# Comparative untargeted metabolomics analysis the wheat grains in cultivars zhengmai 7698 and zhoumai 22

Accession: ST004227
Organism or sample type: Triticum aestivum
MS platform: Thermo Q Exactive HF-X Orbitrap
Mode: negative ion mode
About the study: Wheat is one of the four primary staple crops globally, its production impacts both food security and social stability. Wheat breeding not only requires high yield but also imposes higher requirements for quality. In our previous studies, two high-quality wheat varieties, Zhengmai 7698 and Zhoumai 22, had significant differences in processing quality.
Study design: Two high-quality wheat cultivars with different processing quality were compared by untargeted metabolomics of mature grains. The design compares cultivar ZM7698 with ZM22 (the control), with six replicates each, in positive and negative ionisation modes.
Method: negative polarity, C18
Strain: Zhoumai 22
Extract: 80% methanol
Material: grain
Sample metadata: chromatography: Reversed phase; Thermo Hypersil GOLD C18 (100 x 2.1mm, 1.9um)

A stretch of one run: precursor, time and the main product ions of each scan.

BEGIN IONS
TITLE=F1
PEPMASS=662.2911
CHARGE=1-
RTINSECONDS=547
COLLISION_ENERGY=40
502.664 25
300.980 100
112.985 31
78.958 38
END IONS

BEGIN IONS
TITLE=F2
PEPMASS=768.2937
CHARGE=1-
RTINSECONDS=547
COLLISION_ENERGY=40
711.101 3
301.006 8
281.248 52
280.236 50
279.233 100
168.044 4
78.958 13
END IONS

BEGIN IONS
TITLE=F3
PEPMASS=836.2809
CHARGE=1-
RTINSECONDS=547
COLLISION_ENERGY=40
791.783 19
717.888 19
537.933 17
344.391 16
300.987 100
63.079 16
END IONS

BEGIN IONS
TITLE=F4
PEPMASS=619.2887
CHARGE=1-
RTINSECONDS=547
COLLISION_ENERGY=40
619.289 65
301.003 100
300.962 21
281.867 14
241.014 17
159.109 15
152.996 29
78.958 22
69.880 12
END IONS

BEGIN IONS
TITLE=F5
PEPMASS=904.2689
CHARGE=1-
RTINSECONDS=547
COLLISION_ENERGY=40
865.114 11
314.602 11
300.986 39
214.645 41
214.619 100
181.066 10
148.376 10
88.141 9
74.815 10
END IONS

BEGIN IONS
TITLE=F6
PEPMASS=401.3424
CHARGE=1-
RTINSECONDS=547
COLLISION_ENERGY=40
401.343 100
396.469 2
380.996 3
359.335 5
349.999 2
340.993 4
301.017 4
300.977 13
299.097 2
276.995 3
265.218 4
242.207 2
188.974 5
160.978 5
146.960 18
130.993 3
118.966 2
112.984 11
END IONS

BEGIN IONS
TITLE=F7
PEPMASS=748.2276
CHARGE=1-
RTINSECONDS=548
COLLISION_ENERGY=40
594.855 32
501.820 28
465.848 23
319.188 23
300.992 100
281.251 30
253.140 31
240.237 24
END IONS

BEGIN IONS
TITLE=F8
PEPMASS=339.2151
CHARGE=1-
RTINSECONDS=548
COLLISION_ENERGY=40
339.215 58
300.977 6
271.228 100
183.012 4
127.001 3
108.989 8
59.013 64
END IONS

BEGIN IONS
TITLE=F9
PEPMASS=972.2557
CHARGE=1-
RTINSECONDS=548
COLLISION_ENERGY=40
711.238 13
711.118 16
607.560 9
300.990 100
218.239 8
117.038 10
112.985 18
END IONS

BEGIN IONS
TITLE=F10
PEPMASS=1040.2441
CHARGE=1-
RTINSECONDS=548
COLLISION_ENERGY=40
765.546 9
715.203 24
715.053 14
300.982 100
233.090 9
172.885 8
112.985 8
85.020 8
END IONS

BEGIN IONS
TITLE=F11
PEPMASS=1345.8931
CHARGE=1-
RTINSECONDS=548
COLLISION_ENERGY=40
766.538 34
527.292 12
504.309 39
300.992 63
279.233 100
154.115 14
END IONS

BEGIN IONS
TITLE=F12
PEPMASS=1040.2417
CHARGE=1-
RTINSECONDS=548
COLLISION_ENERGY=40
711.149 30
711.025 27
418.502 20
399.055 21
328.308 20
301.005 100
142.135 18
112.985 24
102.032 18
END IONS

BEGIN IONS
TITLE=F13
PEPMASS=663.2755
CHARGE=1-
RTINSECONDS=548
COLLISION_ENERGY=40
595.297 42
573.943 12
300.994 26
216.847 100
211.757 11
152.996 19
96.072 12
END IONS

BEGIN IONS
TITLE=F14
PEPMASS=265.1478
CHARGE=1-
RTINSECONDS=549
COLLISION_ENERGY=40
265.148 100
244.987 8
225.000 3
216.989 12
213.760 26
178.994 6
128.996 2
112.986 5
96.959 73
END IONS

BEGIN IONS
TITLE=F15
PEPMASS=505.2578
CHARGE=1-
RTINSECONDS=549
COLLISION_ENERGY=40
280.236 100
279.233 43
225.073 4
224.069 9
168.042 4
78.958 19
END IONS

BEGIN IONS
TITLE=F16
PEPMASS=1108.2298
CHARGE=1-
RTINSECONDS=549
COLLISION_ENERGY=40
711.021 42
316.952 44
301.007 100
300.966 41
143.112 27
112.985 31
END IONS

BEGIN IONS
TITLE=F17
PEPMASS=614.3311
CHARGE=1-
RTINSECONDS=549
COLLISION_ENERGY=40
614.337 45
482.954 18
452.285 38
301.015 64
300.971 100
255.236 66
178.813 14
152.996 16
101.068 14
78.959 21
68.025 14
59.968 15
END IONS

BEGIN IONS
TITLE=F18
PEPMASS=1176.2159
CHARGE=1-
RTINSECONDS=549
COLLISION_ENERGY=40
950.672 20
339.745 17
301.114 17
301.042 20
300.992 100
300.932 24
END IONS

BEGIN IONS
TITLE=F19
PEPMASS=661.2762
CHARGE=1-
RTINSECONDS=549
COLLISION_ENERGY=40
661.278 15
352.679 14
332.050 12
301.016 59
300.972 100
171.007 25
152.997 29
98.950 11
78.958 59
END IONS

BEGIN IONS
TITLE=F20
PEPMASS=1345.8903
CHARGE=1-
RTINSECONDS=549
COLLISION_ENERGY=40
766.542 53
622.009 8
504.311 79
300.981 32
279.233 100
224.069 9
182.164 6
END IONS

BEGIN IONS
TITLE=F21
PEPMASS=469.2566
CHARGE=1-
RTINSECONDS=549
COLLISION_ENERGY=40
469.257 92
300.988 29
241.217 100
227.034 5
152.995 28
78.959 9
END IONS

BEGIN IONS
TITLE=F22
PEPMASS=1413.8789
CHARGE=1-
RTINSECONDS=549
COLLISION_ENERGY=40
902.086 21
709.924 24
709.796 42
558.493 20
504.299 26
301.017 38
300.976 100
279.234 21
172.066 20
159.084 26
130.859 20
129.059 19
112.984 78
END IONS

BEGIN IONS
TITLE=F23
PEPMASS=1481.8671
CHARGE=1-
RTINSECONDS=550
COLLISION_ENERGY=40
1441.473 27
1300.193 28
502.579 22
498.257 26
301.002 43
293.201 24
260.780 26
174.953 24
112.984 100
END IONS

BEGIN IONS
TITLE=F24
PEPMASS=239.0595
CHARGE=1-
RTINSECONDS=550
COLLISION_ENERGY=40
239.063 4
223.028 100
218.989 3
102.956 19
91.021 7
74.990 5
END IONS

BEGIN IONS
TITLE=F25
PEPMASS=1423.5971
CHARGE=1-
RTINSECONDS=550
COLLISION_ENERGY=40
709.970 34
697.671 19
696.728 20
358.105 16
301.016 42
300.972 79
248.960 55
180.972 27
156.083 18
112.984 100
END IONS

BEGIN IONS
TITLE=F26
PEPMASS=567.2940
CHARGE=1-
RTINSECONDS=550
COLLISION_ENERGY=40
567.294 24
507.319 100
506.314 19
505.315 15
300.998 11
294.959 3
282.241 19
281.240 23
280.237 41
279.233 27
225.074 4
214.095 29
214.069 14
188.178 3
158.979 3
152.995 22
78.958 26
END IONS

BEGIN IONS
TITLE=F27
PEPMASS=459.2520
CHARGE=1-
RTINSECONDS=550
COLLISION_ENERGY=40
459.249 29
323.276 3
300.999 4
279.233 100
214.103 7
214.064 13
214.027 3
179.012 5
78.958 5
END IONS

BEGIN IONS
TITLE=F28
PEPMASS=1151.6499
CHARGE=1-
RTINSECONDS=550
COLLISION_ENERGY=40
861.497 8
713.638 20
504.313 13
331.344 8
300.992 100
279.237 17
211.836 8
143.066 7
112.984 89
END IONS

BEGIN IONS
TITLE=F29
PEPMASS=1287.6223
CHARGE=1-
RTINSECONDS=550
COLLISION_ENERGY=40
1086.545 9
727.043 8
714.884 16
714.753 15
301.008 60
300.964 24
279.233 14
248.960 32
180.972 19
134.131 6
112.985 100
107.097 7
END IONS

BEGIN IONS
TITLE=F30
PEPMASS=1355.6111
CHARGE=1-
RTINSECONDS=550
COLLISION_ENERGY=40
714.919 12
714.747 13
597.102 11
316.948 13
301.018 43
300.968 66
248.960 42
231.190 11
190.215 10
180.971 19
170.100 11
159.841 13
112.984 100
END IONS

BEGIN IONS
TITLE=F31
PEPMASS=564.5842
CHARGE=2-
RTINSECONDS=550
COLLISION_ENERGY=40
504.310 85
279.233 100
224.069 9
78.958 9
END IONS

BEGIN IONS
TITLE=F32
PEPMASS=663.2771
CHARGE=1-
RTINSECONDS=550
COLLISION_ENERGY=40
595.282 63
415.237 15
300.982 78
279.235 27
213.814 29
213.788 60
213.767 100
113.868 13
78.958 16
57.901 14
END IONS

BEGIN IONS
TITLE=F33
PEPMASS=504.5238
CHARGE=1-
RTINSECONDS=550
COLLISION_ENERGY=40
279.233 100
224.069 9
168.042 4
78.958 13
END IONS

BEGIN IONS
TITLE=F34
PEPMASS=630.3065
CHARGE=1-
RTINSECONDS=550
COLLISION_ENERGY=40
495.414 7
457.720 6
348.134 5
301.043 6
300.985 16
110.975 100
85.950 4
END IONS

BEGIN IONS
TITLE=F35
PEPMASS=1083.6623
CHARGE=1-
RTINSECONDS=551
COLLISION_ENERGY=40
936.943 7
713.455 22
564.336 13
504.310 100
453.964 6
301.000 64
279.233 64
224.072 9
END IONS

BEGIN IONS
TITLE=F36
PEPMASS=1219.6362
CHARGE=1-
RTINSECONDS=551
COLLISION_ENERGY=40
1114.762 7
851.366 6
710.587 10
300.989 47
300.956 6
285.803 5
180.972 21
112.984 100
END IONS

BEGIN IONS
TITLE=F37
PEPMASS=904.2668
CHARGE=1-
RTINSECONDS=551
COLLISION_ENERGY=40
721.434 15
710.972 22
502.835 12
486.782 13
301.002 100
300.960 20
250.915 13
248.963 18
126.163 14
112.985 21
105.017 12
98.014 11
END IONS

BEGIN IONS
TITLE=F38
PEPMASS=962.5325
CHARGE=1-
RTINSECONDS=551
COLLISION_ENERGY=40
712.285 21
712.164 10
484.269 11
381.097 9
314.021 9
300.988 100
197.176 8
158.922 10
90.939 9
END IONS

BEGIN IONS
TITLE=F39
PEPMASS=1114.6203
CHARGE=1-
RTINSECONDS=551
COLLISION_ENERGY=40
733.179 24
711.635 26
595.298 59
450.237 24
300.998 100
280.280 21
179.936 22
END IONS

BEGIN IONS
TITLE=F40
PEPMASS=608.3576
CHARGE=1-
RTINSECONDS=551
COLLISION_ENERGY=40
485.093 7
385.946 8
300.977 40
89.023 100
END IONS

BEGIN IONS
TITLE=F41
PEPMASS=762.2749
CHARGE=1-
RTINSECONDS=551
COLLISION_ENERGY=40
740.992 33
301.010 100
300.951 42
89.012 28
END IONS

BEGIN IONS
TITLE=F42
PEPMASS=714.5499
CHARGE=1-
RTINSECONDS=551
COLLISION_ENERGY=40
709.740 4
300.986 14
279.233 97
255.233 100
152.996 7
140.012 4
78.958 14
59.013 5
END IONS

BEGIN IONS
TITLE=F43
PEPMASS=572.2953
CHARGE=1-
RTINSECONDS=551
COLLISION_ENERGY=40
572.303 11
538.496 4
504.310 100
503.973 3
370.075 3
351.709 3
301.009 12
300.968 7
279.233 96
224.072 8
168.044 3
151.952 4
136.905 3
78.958 26
56.034 4
END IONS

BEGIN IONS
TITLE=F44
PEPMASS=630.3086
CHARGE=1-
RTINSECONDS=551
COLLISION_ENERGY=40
524.698 8
480.549 6
309.914 6
300.991 64
110.975 100
END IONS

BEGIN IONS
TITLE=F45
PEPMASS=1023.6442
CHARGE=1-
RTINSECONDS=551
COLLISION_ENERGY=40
735.342 26
504.318 96
300.977 100
279.236 94
265.319 27
190.075 22
188.955 23
END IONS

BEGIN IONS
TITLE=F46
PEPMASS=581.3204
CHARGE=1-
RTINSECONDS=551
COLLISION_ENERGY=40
300.999 76
184.777 13
119.837 12
61.987 100
END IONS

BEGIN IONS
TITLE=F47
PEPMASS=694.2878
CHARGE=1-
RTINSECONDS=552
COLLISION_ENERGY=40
674.512 19
350.526 21
300.977 100
175.828 16
85.496 16
77.469 15
71.646 16
62.502 31
62.499 30
55.280 15
54.864 15
END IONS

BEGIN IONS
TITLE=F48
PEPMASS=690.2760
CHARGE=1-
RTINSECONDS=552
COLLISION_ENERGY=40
301.004 100
266.840 31
255.234 75
102.957 46
71.054 34
END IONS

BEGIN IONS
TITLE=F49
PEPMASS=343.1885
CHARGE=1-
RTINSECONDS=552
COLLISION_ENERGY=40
343.188 94
322.998 14
300.978 45
275.202 100
262.997 16
78.016 8
END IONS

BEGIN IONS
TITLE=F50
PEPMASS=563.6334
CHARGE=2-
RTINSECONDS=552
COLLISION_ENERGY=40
713.230 15
504.309 38
319.907 5
301.014 22
300.971 29
279.233 100
224.071 7
178.413 4
173.948 5
155.059 5
107.450 4
106.671 4
END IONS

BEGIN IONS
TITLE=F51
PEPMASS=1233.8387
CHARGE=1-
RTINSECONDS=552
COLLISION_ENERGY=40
1041.018 15
1007.384 13
999.552 15
746.001 12
714.512 100
709.976 29
680.324 13
301.004 78
300.962 28
279.233 74
255.231 40
253.748 12
157.871 14
END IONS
